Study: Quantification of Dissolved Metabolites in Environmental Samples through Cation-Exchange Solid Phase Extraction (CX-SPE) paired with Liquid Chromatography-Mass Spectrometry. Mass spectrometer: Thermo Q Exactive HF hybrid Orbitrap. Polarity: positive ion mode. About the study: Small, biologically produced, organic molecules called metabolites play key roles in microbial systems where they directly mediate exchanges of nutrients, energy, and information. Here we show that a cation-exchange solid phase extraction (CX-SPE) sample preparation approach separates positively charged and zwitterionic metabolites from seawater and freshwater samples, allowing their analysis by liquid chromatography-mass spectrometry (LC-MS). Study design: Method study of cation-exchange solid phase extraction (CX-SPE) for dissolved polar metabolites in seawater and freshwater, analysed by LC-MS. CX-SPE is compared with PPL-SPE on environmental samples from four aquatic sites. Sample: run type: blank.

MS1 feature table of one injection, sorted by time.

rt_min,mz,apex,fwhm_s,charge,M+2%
10.45,133.063,2.5e4,10,-,-
10.45,504.124,1.9e4,18,-,-
10.45,210.112,1.5e4,10,-,-
10.45,156.991,1.5e4,9,-,-
10.45,67.030,1.4e4,14,-,-
10.45,401.248,1.3e4,19,-,-
10.46,139.098,3.2e4,28,-,-
10.46,130.134,2.6e4,14,-,-
10.46,86.072,2.3e4,29,-,-
10.46,127.098,2.2e4,9,-,-
10.46,193.108,2.1e4,8,-,-
10.46,155.129,2.0e4,10,-,-
10.46,158.092,2.0e4,4,-,-
10.46,182.129,2.0e4,9,-,-
10.46,167.129,1.9e4,22,-,-
10.46,159.113,1.7e4,9,-,-
10.46,154.134,1.7e4,9,-,-
10.46,191.129,1.6e4,10,-,-
10.46,227.409,1.6e4,6,-,-
10.46,82.053,1.3e4,9,-,-
10.49,105.045,8.3e4,9,-,-
10.49,202.108,2.3e4,8,-,-
10.49,108.081,1.8e4,128,-,-
10.49,189.087,1.7e4,10,-,-
10.51,123.067,2.6e4,15,-,-
10.51,175.108,1.7e4,33,-,-
10.51,98.097,1.7e4,63,-,-
10.51,109.101,1.6e4,74,-,-
10.51,185.140,1.5e4,10,-,-
10.51,88.022,1.4e4,10,-,-
10.51,229.072,1.4e4,9,-,-
10.51,194.129,1.4e4,8,-,-
10.51,118.117,1.4e4,6,-,-
10.51,186.221,1.3e4,14,-,-
10.53,256.059,6.9e4,240,-,-
10.53,119.090,2.7e4,183,-,-
10.53,469.704,2.7e4,63,-,-
10.53,352.259,1.7e4,13,-,-
10.53,358.162,1.7e4,10,-,-
10.53,68.050,1.7e4,10,-,-
